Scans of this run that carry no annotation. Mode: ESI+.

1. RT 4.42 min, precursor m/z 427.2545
133.093 77
137.102 80
140.035 84
141.090 78
158.989 97
168.082 69
178.068 72
195.060 70
211.094 100
276.132 91
324.137 77
363.111 86
393.296 81
407.232 86
409.199 89
411.259 81
425.138 75
425.700 78

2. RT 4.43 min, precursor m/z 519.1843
126.077 64
133.100 56
143.088 83
155.071 70
166.998 61
203.083 80
211.024 60
217.157 73
228.133 77
261.115 63
290.093 56
309.212 56
328.054 56
333.222 80
395.078 64
416.133 67
517.288 100
517.309 91

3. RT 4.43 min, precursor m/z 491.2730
123.040 42
145.119 49
147.077 37
149.096 50
250.143 40
261.109 100
263.142 42
287.161 39
307.182 37
325.137 76
335.077 37
339.258 37
354.200 45
430.267 42
432.011 37
475.309 41
488.237 39
489.220 56

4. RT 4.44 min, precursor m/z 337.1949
125.096 16
144.104 20
146.930 15
151.106 15
195.135 17
243.173 14
263.171 15
276.211 15
278.137 14
295.090 14
297.070 15
317.200 15
319.206 14
334.699 15
335.180 38
335.216 32
335.303 15
337.197 100

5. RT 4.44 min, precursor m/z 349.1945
143.112 22
147.118 16
151.043 15
166.058 17
191.114 20
200.135 15
209.123 21
232.161 18
274.204 16
277.231 16
287.208 18
293.162 15
293.203 16
321.126 15
333.204 32
346.697 21
347.179 17
349.199 100

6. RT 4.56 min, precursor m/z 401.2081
139.074 33
142.078 36
156.079 34
179.034 32
236.068 43
245.151 34
261.112 39
263.080 48
267.183 37
287.114 36
311.080 32
313.271 37
345.135 42
362.713 37
376.375 45
384.251 36
387.240 37
401.214 100

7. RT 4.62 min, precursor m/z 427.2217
238.066 37
251.193 30
265.108 32
267.206 34
269.155 33
285.033 28
323.191 40
351.263 38
362.167 37
373.243 44
389.261 33
389.725 38
411.199 31
411.247 31
411.293 29
413.214 38
425.214 40
425.249 100

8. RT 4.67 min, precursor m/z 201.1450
96.940 34
109.104 32
113.109 29
140.958 29
155.108 29
158.944 20
159.977 29
165.128 22
174.088 24
178.993 39
183.900 30
186.093 31
201.147 100

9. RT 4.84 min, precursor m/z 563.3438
82.914 34
95.087 25
125.095 26
198.806 30
266.117 24
277.192 26
301.115 25
323.213 28
337.106 42
371.154 28
419.051 23
421.220 24
490.210 24
517.297 26
547.167 30
560.418 27
561.336 82
563.351 100

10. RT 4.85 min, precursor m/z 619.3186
105.072 79
159.082 87
201.091 93
221.073 86
226.093 84
227.166 77
243.151 87
264.704 86
319.139 87
442.260 100
486.248 77
509.266 82
510.403 91
559.322 79
600.066 82
604.506 84
614.086 87
617.672 95

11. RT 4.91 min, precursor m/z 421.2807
97.062 39
107.099 34
123.056 36
167.085 39
187.104 44
209.112 61
247.133 38
265.099 37
307.094 55
313.200 37
346.215 34
363.213 37
370.242 39
371.089 37
373.258 39
402.240 34
419.235 54
419.281 100

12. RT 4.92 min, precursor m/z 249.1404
119.064 11
135.048 13
147.984 14
149.104 11
176.119 14
204.139 15
207.125 17
216.996 15
217.118 56
231.131 12
232.144 23
233.146 14
238.207 12
245.007 11
247.080 12
247.130 44
247.156 14
249.144 100

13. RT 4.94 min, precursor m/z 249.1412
135.053 21
167.104 14
169.046 15
171.079 15
175.107 14
177.092 15
197.987 14
207.136 15
214.106 19
215.153 17
217.120 82
218.124 25
226.019 15
231.140 14
233.142 15
247.129 100
247.171 17
249.145 91

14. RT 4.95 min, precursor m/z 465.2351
121.066 68
159.120 49
175.080 53
175.103 60
237.109 49
249.043 53
249.109 100
249.146 61
319.171 49
340.804 68
355.157 52
392.220 60
397.147 53
415.297 60
420.240 58
425.220 49
463.272 60
463.316 60

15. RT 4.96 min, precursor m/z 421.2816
99.044 29
153.859 27
188.077 26
262.129 32
274.224 36
303.128 35
304.839 24
331.125 40
334.196 29
342.150 24
353.126 26
357.132 26
364.220 26
381.175 28
418.349 29
419.240 87
419.271 100
419.681 29

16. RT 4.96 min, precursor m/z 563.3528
95.109 40
107.083 44
139.043 50
187.979 40
262.045 49
275.164 42
325.719 44
337.146 48
371.145 58
419.257 44
424.039 45
447.268 52
514.142 40
532.605 48
560.334 40
561.232 40
561.340 100
563.357 53

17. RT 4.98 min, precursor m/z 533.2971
165.064 39
166.096 49
181.050 42
199.092 40
209.043 47
249.151 44
269.145 50
276.145 45
277.118 43
284.117 43
315.194 39
316.166 40
339.137 54
359.198 59
491.175 41
497.295 40
517.210 41
531.306 100

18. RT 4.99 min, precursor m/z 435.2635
157.098 39
187.807 49
234.100 50
237.084 38
280.072 39
324.093 42
333.171 42
333.211 42
354.823 39
358.194 41
358.261 38
377.106 47
384.914 39
389.159 46
399.216 39
412.212 37
427.201 36
433.252 100

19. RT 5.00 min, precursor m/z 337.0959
109.067 37
118.073 57
151.075 41
163.073 24
163.109 35
164.084 28
176.997 44
187.112 37
207.133 35
210.149 43
223.128 27
263.148 30
277.119 34
282.934 33
301.225 27
321.208 40
335.178 100
335.217 69

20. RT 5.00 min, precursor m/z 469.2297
121.103 20
152.045 20
205.107 24
242.029 20
291.185 20
315.222 23
320.164 19
327.182 22
329.140 25
389.237 23
431.242 22
436.686 21
449.252 22
452.257 30
453.311 23
467.218 24
467.258 33
469.233 100

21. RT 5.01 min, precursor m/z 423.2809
99.046 30
109.098 33
197.140 36
219.077 36
240.242 33
247.165 30
290.065 39
293.107 40
310.126 33
340.260 32
355.145 41
360.219 31
390.283 40
393.099 35
417.657 37
421.219 84
421.252 51
421.290 100

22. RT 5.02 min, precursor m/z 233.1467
105.037 100
128.949 94
135.112 78
146.089 70
157.100 66
191.100 98
200.133 98
207.005 54
207.177 72
217.122 56
231.136 100
231.264 72

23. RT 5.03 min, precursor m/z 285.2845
114.064 36
129.069 41
136.128 42
141.022 37
195.188 42
197.047 43
204.114 51
208.157 38
219.177 38
240.226 100
242.066 45
247.096 39
256.154 36
257.228 42
267.109 45
272.023 43
283.151 39
285.288 72

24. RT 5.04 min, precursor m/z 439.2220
87.073 73
120.024 83
138.071 65
189.119 59
218.121 74
233.193 65
247.087 68
315.204 61
316.145 68
323.123 73
367.177 68
401.302 68
403.290 68
420.260 61
432.110 61
432.146 100
437.197 77
437.241 74

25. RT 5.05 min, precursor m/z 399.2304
139.109 59
155.111 55
185.146 65
222.074 56
227.127 100
234.078 55
249.200 57
254.103 55
265.138 60
277.155 62
313.162 55
317.119 76
345.242 50
353.138 60
356.681 59
363.244 57
385.262 50
397.162 57

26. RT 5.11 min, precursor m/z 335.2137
170.003 61
177.097 58
183.037 85
187.028 75
211.088 90
219.103 64
223.131 82
250.055 61
254.246 60
263.051 61
279.239 76
292.259 69
294.926 76
301.169 58
316.270 60
317.151 64
319.110 100
333.200 67

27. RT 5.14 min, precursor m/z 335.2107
81.917 63
134.966 67
135.114 100
156.094 97
182.098 76
189.124 67
195.030 65
217.119 52
224.781 78
225.148 78
277.049 54
289.171 62
292.184 67
298.280 54
309.075 67
316.287 59
317.215 68
319.192 83

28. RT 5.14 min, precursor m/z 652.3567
184.074 21
189.105 12
193.122 12
219.141 13
269.093 12
279.153 13
299.162 12
313.133 12
327.153 14
365.131 17
371.157 14
393.213 13
558.774 12
565.304 12
649.343 22
649.389 15
650.376 12
652.356 100

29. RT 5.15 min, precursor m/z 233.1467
86.951 19
114.047 15
121.066 18
139.118 24
162.997 15
191.237 6
193.116 21
196.143 12
209.172 11
231.130 15
231.146 15
231.267 18
233.150 100

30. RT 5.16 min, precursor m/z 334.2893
107.091 18
123.080 26
148.117 23
167.072 21
191.114 22
235.115 28
247.177 27
249.137 19
279.233 18
281.263 23
298.272 25
299.290 22
315.208 18
316.284 100
317.288 30
319.142 20
327.160 20
330.984 19

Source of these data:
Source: Homo sapiens
Acquired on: maXis
Material: skin swab
Method: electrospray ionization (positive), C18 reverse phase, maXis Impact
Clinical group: healthy
Extract: ethanol-water (1:1)
Project: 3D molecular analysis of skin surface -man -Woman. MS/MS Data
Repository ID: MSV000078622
